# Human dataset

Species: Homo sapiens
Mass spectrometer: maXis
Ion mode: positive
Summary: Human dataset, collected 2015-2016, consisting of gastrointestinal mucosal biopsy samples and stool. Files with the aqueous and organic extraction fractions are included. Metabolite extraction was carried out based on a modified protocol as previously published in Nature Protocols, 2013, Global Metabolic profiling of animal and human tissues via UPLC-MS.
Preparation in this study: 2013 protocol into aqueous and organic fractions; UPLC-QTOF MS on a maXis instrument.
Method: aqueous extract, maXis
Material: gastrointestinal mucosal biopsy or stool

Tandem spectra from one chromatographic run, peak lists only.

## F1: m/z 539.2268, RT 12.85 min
mass_to_charge:99.022; ab:2.3,
mass_to_charge:147.050; ab:3.3,
mass_to_charge:185.901; ab:2.5,
mass_to_charge:191.112; ab:2.4,
mass_to_charge:195.069; ab:2.8,
mass_to_charge:333.204; ab:3.3,
mass_to_charge:375.694; ab:2.9,
mass_to_charge:381.297; ab:2.3,
mass_to_charge:430.485; ab:2.4,
mass_to_charge:539.227; ab:100.0

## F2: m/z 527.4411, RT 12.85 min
mass_to_charge:101.062; ab:8.7,
mass_to_charge:142.011; ab:10.8,
mass_to_charge:256.045; ab:8.4,
mass_to_charge:304.996; ab:9.6,
mass_to_charge:308.900; ab:8.3,
mass_to_charge:393.303; ab:10.0,
mass_to_charge:404.111; ab:8.4,
mass_to_charge:420.093; ab:8.7,
mass_to_charge:525.433; ab:11.7,
mass_to_charge:527.442; ab:100.0

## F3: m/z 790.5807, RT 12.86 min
mass_to_charge:169.056; ab:12.9,
mass_to_charge:184.076; ab:52.0,
mass_to_charge:184.114; ab:15.0,
mass_to_charge:213.010; ab:14.8,
mass_to_charge:233.088; ab:12.6,
mass_to_charge:352.288; ab:16.1,
mass_to_charge:354.305; ab:12.8,
mass_to_charge:605.564; ab:100.0,
mass_to_charge:606.566; ab:73.2,
mass_to_charge:661.030; ab:13.3

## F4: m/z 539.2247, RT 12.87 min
mass_to_charge:147.044; ab:4.9,
mass_to_charge:173.014; ab:5.4,
mass_to_charge:205.046; ab:5.4,
mass_to_charge:216.952; ab:6.0,
mass_to_charge:252.103; ab:5.1,
mass_to_charge:370.727; ab:5.1,
mass_to_charge:389.180; ab:5.0,
mass_to_charge:535.297; ab:6.1,
mass_to_charge:537.626; ab:4.9,
mass_to_charge:539.222; ab:100.0

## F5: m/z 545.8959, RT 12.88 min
mass_to_charge:107.964; ab:16.6,
mass_to_charge:153.064; ab:15.4,
mass_to_charge:211.203; ab:16.2,
mass_to_charge:219.174; ab:16.2,
mass_to_charge:223.046; ab:15.2,
mass_to_charge:301.281; ab:15.0,
mass_to_charge:302.956; ab:17.1,
mass_to_charge:400.759; ab:15.2,
mass_to_charge:543.320; ab:22.8,
mass_to_charge:545.895; ab:100.0

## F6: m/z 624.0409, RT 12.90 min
mass_to_charge:393.976; ab:5.2,
mass_to_charge:413.981; ab:2.2,
mass_to_charge:415.977; ab:2.7,
mass_to_charge:455.992; ab:3.0,
mass_to_charge:476.000; ab:2.8,
mass_to_charge:477.995; ab:8.1,
mass_to_charge:540.013; ab:13.5,
mass_to_charge:558.022; ab:5.4,
mass_to_charge:622.037; ab:100.0,
mass_to_charge:624.042; ab:3.0

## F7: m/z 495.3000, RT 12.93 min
mass_to_charge:96.960; ab:5.9,
mass_to_charge:142.003; ab:6.6,
mass_to_charge:184.890; ab:7.1,
mass_to_charge:186.951; ab:6.5,
mass_to_charge:217.054; ab:5.8,
mass_to_charge:254.968; ab:6.8,
mass_to_charge:270.909; ab:5.7,
mass_to_charge:318.980; ab:5.7,
mass_to_charge:421.895; ab:6.4,
mass_to_charge:495.303; ab:100.0

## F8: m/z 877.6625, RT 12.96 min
mass_to_charge:183.049; ab:6.1,
mass_to_charge:184.072; ab:5.6,
mass_to_charge:196.097; ab:4.8,
mass_to_charge:268.113; ab:5.5,
mass_to_charge:284.817; ab:8.1,
mass_to_charge:300.073; ab:4.9,
mass_to_charge:327.032; ab:5.6,
mass_to_charge:343.169; ab:4.7,
mass_to_charge:351.251; ab:4.8,
mass_to_charge:877.666; ab:100.0

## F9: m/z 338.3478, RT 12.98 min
mass_to_charge:100.087; ab:54.1,
mass_to_charge:125.097; ab:58.1,
mass_to_charge:134.095; ab:62.1,
mass_to_charge:172.087; ab:54.1,
mass_to_charge:184.991; ab:62.1,
mass_to_charge:200.210; ab:66.9,
mass_to_charge:224.122; ab:66.1,
mass_to_charge:296.302; ab:52.4,
mass_to_charge:336.198; ab:46.8,
mass_to_charge:338.350; ab:100.0

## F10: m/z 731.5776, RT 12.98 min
mass_to_charge:151.036; ab:5.8,
mass_to_charge:184.077; ab:51.8,
mass_to_charge:185.078; ab:8.3,
mass_to_charge:284.827; ab:5.6,
mass_to_charge:357.223; ab:5.6,
mass_to_charge:421.259; ab:5.9,
mass_to_charge:430.165; ab:5.6,
mass_to_charge:552.536; ab:5.6,
mass_to_charge:728.420; ab:5.6,
mass_to_charge:731.578; ab:100.0

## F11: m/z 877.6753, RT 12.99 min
mass_to_charge:162.910; ab:8.3,
mass_to_charge:184.076; ab:7.0,
mass_to_charge:206.092; ab:7.3,
mass_to_charge:301.142; ab:7.0,
mass_to_charge:304.938; ab:7.0,
mass_to_charge:546.651; ab:9.8,
mass_to_charge:568.172; ab:7.1,
mass_to_charge:597.010; ab:7.3,
mass_to_charge:689.668; ab:10.3,
mass_to_charge:877.673; ab:100.0

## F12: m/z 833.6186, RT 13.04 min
mass_to_charge:139.139; ab:7.5,
mass_to_charge:157.101; ab:9.7,
mass_to_charge:184.072; ab:9.2,
mass_to_charge:343.770; ab:8.6,
mass_to_charge:389.250; ab:9.9,
mass_to_charge:463.201; ab:7.7,
mass_to_charge:498.703; ab:6.6,
mass_to_charge:662.462; ab:6.9,
mass_to_charge:829.237; ab:7.0,
mass_to_charge:833.623; ab:100.0

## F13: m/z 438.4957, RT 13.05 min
mass_to_charge:116.983; ab:7.6,
mass_to_charge:123.054; ab:8.8,
mass_to_charge:169.026; ab:9.1,
mass_to_charge:197.071; ab:8.2,
mass_to_charge:214.251; ab:12.2,
mass_to_charge:259.050; ab:8.0,
mass_to_charge:270.310; ab:8.0,
mass_to_charge:272.005; ab:8.4,
mass_to_charge:317.775; ab:9.1,
mass_to_charge:438.496; ab:100.0

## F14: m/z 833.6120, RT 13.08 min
mass_to_charge:171.117; ab:8.5,
mass_to_charge:182.193; ab:7.6,
mass_to_charge:184.072; ab:9.4,
mass_to_charge:184.883; ab:11.9,
mass_to_charge:186.124; ab:9.2,
mass_to_charge:373.338; ab:7.5,
mass_to_charge:389.240; ab:12.4,
mass_to_charge:483.358; ab:8.2,
mass_to_charge:737.503; ab:8.9,
mass_to_charge:833.616; ab:100.0

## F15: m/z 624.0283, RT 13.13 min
mass_to_charge:331.952; ab:2.0,
mass_to_charge:393.969; ab:3.7,
mass_to_charge:413.972; ab:2.7,
mass_to_charge:455.981; ab:2.8,
mass_to_charge:475.987; ab:3.4,
mass_to_charge:477.985; ab:6.1,
mass_to_charge:540.000; ab:14.3,
mass_to_charge:558.011; ab:3.3,
mass_to_charge:622.025; ab:100.0,
mass_to_charge:624.028; ab:2.5

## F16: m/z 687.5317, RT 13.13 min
mass_to_charge:162.045; ab:8.1,
mass_to_charge:196.169; ab:10.6,
mass_to_charge:227.170; ab:8.6,
mass_to_charge:269.067; ab:8.1,
mass_to_charge:284.813; ab:8.2,
mass_to_charge:313.148; ab:8.8,
mass_to_charge:372.172; ab:8.8,
mass_to_charge:376.244; ab:10.2,
mass_to_charge:646.437; ab:8.5,
mass_to_charge:687.531; ab:100.0

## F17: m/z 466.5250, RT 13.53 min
mass_to_charge:152.004; ab:10.3,
mass_to_charge:185.105; ab:11.0,
mass_to_charge:191.004; ab:12.1,
mass_to_charge:197.126; ab:10.5,
mass_to_charge:210.963; ab:10.7,
mass_to_charge:219.204; ab:10.3,
mass_to_charge:243.088; ab:12.0,
mass_to_charge:341.148; ab:13.2,
mass_to_charge:464.317; ab:12.1,
mass_to_charge:466.526; ab:100.0

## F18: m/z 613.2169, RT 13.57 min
mass_to_charge:126.130; ab:2.5,
mass_to_charge:175.131; ab:2.0,
mass_to_charge:189.091; ab:4.9,
mass_to_charge:191.071; ab:2.4,
mass_to_charge:253.922; ab:1.8,
mass_to_charge:427.139; ab:2.1,
mass_to_charge:539.743; ab:1.7,
mass_to_charge:556.659; ab:1.7,
mass_to_charge:566.135; ab:1.8,
mass_to_charge:613.217; ab:100.0

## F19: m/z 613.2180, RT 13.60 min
mass_to_charge:99.079; ab:6.1,
mass_to_charge:184.884; ab:11.6,
mass_to_charge:189.088; ab:5.7,
mass_to_charge:191.096; ab:6.6,
mass_to_charge:307.886; ab:5.8,
mass_to_charge:333.089; ab:5.7,
mass_to_charge:400.105; ab:5.7,
mass_to_charge:430.109; ab:6.2,
mass_to_charge:576.847; ab:6.6,
mass_to_charge:613.219; ab:100.0

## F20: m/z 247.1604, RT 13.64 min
mass_to_charge:102.137; ab:10.3,
mass_to_charge:107.061; ab:10.4,
mass_to_charge:124.083; ab:100.0,
mass_to_charge:142.950; ab:10.0,
mass_to_charge:147.966; ab:10.4,
mass_to_charge:148.083; ab:45.4,
mass_to_charge:165.109; ab:18.7,
mass_to_charge:176.975; ab:9.3,
mass_to_charge:189.134; ab:11.7,
mass_to_charge:245.159; ab:10.3

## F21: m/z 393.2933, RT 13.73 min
mass_to_charge:67.067; ab:43.8,
mass_to_charge:134.094; ab:64.3,
mass_to_charge:170.997; ab:44.4,
mass_to_charge:233.071; ab:42.1,
mass_to_charge:252.177; ab:39.8,
mass_to_charge:323.256; ab:69.0,
mass_to_charge:333.170; ab:42.7,
mass_to_charge:358.408; ab:43.3,
mass_to_charge:391.234; ab:45.0,
mass_to_charge:393.293; ab:100.0

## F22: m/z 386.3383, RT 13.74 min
mass_to_charge:109.102; ab:8.2,
mass_to_charge:117.979; ab:7.6,
mass_to_charge:132.057; ab:8.1,
mass_to_charge:254.033; ab:8.5,
mass_to_charge:321.315; ab:7.1,
mass_to_charge:322.257; ab:7.1,
mass_to_charge:323.310; ab:7.0,
mass_to_charge:356.229; ab:7.1,
mass_to_charge:371.312; ab:7.3,
mass_to_charge:386.338; ab:100.0

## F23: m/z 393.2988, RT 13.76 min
mass_to_charge:94.067; ab:52.8,
mass_to_charge:98.965; ab:49.3,
mass_to_charge:149.022; ab:48.6,
mass_to_charge:151.020; ab:45.8,
mass_to_charge:169.079; ab:45.1,
mass_to_charge:184.991; ab:47.9,
mass_to_charge:189.091; ab:49.3,
mass_to_charge:282.219; ab:79.2,
mass_to_charge:349.235; ab:62.5,
mass_to_charge:393.294; ab:100.0

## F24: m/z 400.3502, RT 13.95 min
mass_to_charge:133.966; ab:6.8,
mass_to_charge:179.095; ab:6.5,
mass_to_charge:192.141; ab:6.8,
mass_to_charge:230.148; ab:6.8,
mass_to_charge:299.200; ab:10.2,
mass_to_charge:309.184; ab:8.7,
mass_to_charge:319.155; ab:6.7,
mass_to_charge:385.328; ab:12.1,
mass_to_charge:398.239; ab:7.3,
mass_to_charge:400.350; ab:100.0

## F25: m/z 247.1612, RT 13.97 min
mass_to_charge:103.068; ab:7.5,
mass_to_charge:116.135; ab:8.2,
mass_to_charge:124.084; ab:100.0,
mass_to_charge:124.107; ab:9.3,
mass_to_charge:125.088; ab:8.8,
mass_to_charge:148.083; ab:29.7,
mass_to_charge:165.110; ab:23.6,
mass_to_charge:166.110; ab:8.6,
mass_to_charge:190.063; ab:7.9,
mass_to_charge:202.139; ab:8.5

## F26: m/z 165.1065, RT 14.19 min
mass_to_charge:107.054; ab:8.9,
mass_to_charge:108.056; ab:9.3,
mass_to_charge:109.088; ab:9.6,
mass_to_charge:120.074; ab:19.5,
mass_to_charge:121.061; ab:10.5,
mass_to_charge:123.090; ab:9.3,
mass_to_charge:124.082; ab:100.0,
mass_to_charge:125.085; ab:11.2,
mass_to_charge:147.086; ab:10.4,
mass_to_charge:150.064; ab:8.9

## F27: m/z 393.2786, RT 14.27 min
mass_to_charge:158.959; ab:83.3,
mass_to_charge:191.018; ab:58.3,
mass_to_charge:191.098; ab:49.2,
mass_to_charge:256.155; ab:49.2,
mass_to_charge:331.883; ab:63.3,
mass_to_charge:336.129; ab:60.0,
mass_to_charge:349.226; ab:100.0,
mass_to_charge:391.190; ab:80.8,
mass_to_charge:391.271; ab:81.7,
mass_to_charge:393.282; ab:94.2

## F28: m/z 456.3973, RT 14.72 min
mass_to_charge:137.090; ab:7.2,
mass_to_charge:158.954; ab:12.3,
mass_to_charge:184.879; ab:11.3,
mass_to_charge:184.975; ab:6.2,
mass_to_charge:238.949; ab:7.8,
mass_to_charge:322.693; ab:7.8,
mass_to_charge:343.204; ab:9.5,
mass_to_charge:344.207; ab:9.6,
mass_to_charge:454.409; ab:8.5,
mass_to_charge:456.396; ab:100.0

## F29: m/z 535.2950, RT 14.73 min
mass_to_charge:140.102; ab:13.6,
mass_to_charge:158.955; ab:19.7,
mass_to_charge:163.055; ab:13.8,
mass_to_charge:180.859; ab:14.5,
mass_to_charge:216.911; ab:13.8,
mass_to_charge:232.974; ab:14.5,
mass_to_charge:284.800; ab:18.8,
mass_to_charge:316.779; ab:13.8,
mass_to_charge:344.771; ab:16.2,
mass_to_charge:535.294; ab:100.0

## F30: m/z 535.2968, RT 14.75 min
mass_to_charge:149.049; ab:9.5,
mass_to_charge:158.953; ab:8.5,
mass_to_charge:162.041; ab:11.5,
mass_to_charge:231.087; ab:9.4,
mass_to_charge:325.273; ab:8.5,
mass_to_charge:329.124; ab:8.8,
mass_to_charge:344.292; ab:9.2,
mass_to_charge:352.305; ab:11.5,
mass_to_charge:366.035; ab:8.5,
mass_to_charge:535.292; ab:100.0

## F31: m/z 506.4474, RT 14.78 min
mass_to_charge:110.054; ab:12.0,
mass_to_charge:158.954; ab:16.7,
mass_to_charge:166.074; ab:11.5,
mass_to_charge:255.039; ab:33.2,
mass_to_charge:306.210; ab:10.7,
mass_to_charge:327.212; ab:34.3,
mass_to_charge:356.173; ab:10.9,
mass_to_charge:373.208; ab:18.9,
mass_to_charge:504.428; ab:10.4,
mass_to_charge:506.448; ab:100.0

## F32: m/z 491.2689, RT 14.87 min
mass_to_charge:90.974; ab:17.8,
mass_to_charge:158.953; ab:20.8,
mass_to_charge:162.048; ab:11.2,
mass_to_charge:173.072; ab:11.0,
mass_to_charge:186.874; ab:12.9,
mass_to_charge:260.106; ab:11.8,
mass_to_charge:327.210; ab:12.5,
mass_to_charge:381.799; ab:10.8,
mass_to_charge:489.277; ab:16.6,
mass_to_charge:491.273; ab:100.0

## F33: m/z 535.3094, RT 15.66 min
mass_to_charge:158.965; ab:11.7,
mass_to_charge:198.993; ab:10.8,
mass_to_charge:312.155; ab:11.3,
mass_to_charge:315.186; ab:12.1,
mass_to_charge:339.193; ab:11.9,
mass_to_charge:341.198; ab:11.7,
mass_to_charge:343.287; ab:14.0,
mass_to_charge:421.250; ab:11.0,
mass_to_charge:424.307; ab:12.3,
mass_to_charge:535.310; ab:100.0

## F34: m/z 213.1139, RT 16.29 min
mass_to_charge:116.969; ab:16.2,
mass_to_charge:133.928; ab:27.4,
mass_to_charge:146.972; ab:12.6,
mass_to_charge:151.936; ab:10.6,
mass_to_charge:155.066; ab:13.1,
mass_to_charge:172.085; ab:11.5,
mass_to_charge:186.092; ab:13.3,
mass_to_charge:188.120; ab:13.1,
mass_to_charge:207.045; ab:14.5,
mass_to_charge:213.112; ab:100.0

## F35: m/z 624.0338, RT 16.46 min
mass_to_charge:393.969; ab:3.5,
mass_to_charge:413.976; ab:3.0,
mass_to_charge:455.986; ab:2.9,
mass_to_charge:475.994; ab:3.1,
mass_to_charge:477.990; ab:6.2,
mass_to_charge:540.005; ab:13.0,
mass_to_charge:558.016; ab:4.5,
mass_to_charge:622.029; ab:100.0,
mass_to_charge:624.032; ab:3.0

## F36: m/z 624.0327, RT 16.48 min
mass_to_charge:393.970; ab:3.4,
mass_to_charge:413.978; ab:2.7,
mass_to_charge:415.971; ab:2.1,
mass_to_charge:455.988; ab:3.4,
mass_to_charge:475.992; ab:3.9,
mass_to_charge:477.988; ab:6.0,
mass_to_charge:540.006; ab:13.7,
mass_to_charge:558.016; ab:4.7,
mass_to_charge:622.029; ab:100.0,
mass_to_charge:624.033; ab:3.0

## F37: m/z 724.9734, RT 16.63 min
mass_to_charge:177.884; ab:15.2,
mass_to_charge:241.932; ab:13.4,
mass_to_charge:582.006; ab:17.6,
mass_to_charge:602.013; ab:17.1,
mass_to_charge:681.964; ab:14.1,
mass_to_charge:683.951; ab:16.4,
mass_to_charge:701.962; ab:100.0,
mass_to_charge:702.965; ab:15.6,
mass_to_charge:703.956; ab:53.4,
mass_to_charge:711.945; ab:20.3

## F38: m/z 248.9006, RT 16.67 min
mass_to_charge:113.962; ab:30.3,
mass_to_charge:115.959; ab:100.0,
mass_to_charge:124.085; ab:25.0,
mass_to_charge:131.972; ab:16.3,
mass_to_charge:133.969; ab:28.0,
mass_to_charge:148.087; ab:29.9,
mass_to_charge:156.888; ab:15.1,
mass_to_charge:191.931; ab:13.1,
mass_to_charge:192.909; ab:18.2,
mass_to_charge:203.941; ab:12.6

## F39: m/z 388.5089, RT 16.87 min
mass_to_charge:115.957; ab:100.0,
mass_to_charge:142.099; ab:14.0,
mass_to_charge:156.983; ab:12.7,
mass_to_charge:159.967; ab:24.0,
mass_to_charge:233.910; ab:12.1,
mass_to_charge:246.864; ab:17.8,
mass_to_charge:290.928; ab:13.9,
mass_to_charge:311.951; ab:12.7,
mass_to_charge:329.951; ab:12.6,
mass_to_charge:373.967; ab:18.6

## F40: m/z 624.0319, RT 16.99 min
mass_to_charge:393.969; ab:3.8,
mass_to_charge:413.975; ab:2.1,
mass_to_charge:455.987; ab:2.8,
mass_to_charge:475.993; ab:4.0,
mass_to_charge:477.988; ab:5.0,
mass_to_charge:540.005; ab:13.5,
mass_to_charge:558.016; ab:4.6,
mass_to_charge:622.029; ab:100.0,
mass_to_charge:624.033; ab:2.6

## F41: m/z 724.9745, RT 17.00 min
mass_to_charge:528.609; ab:16.1,
mass_to_charge:582.013; ab:22.5,
mass_to_charge:622.031; ab:20.5,
mass_to_charge:681.950; ab:26.3,
mass_to_charge:683.950; ab:36.0,
mass_to_charge:685.936; ab:17.4,
mass_to_charge:701.959; ab:83.9,
mass_to_charge:703.948; ab:100.0,
mass_to_charge:711.952; ab:29.2,
mass_to_charge:713.957; ab:15.0

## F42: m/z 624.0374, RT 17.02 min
mass_to_charge:393.973; ab:3.2,
mass_to_charge:413.979; ab:2.1,
mass_to_charge:415.976; ab:2.0,
mass_to_charge:455.990; ab:2.3,
mass_to_charge:475.996; ab:2.8,
mass_to_charge:477.992; ab:5.6,
mass_to_charge:540.010; ab:11.9,
mass_to_charge:558.020; ab:3.5,
mass_to_charge:622.035; ab:100.0,
mass_to_charge:624.038; ab:2.1
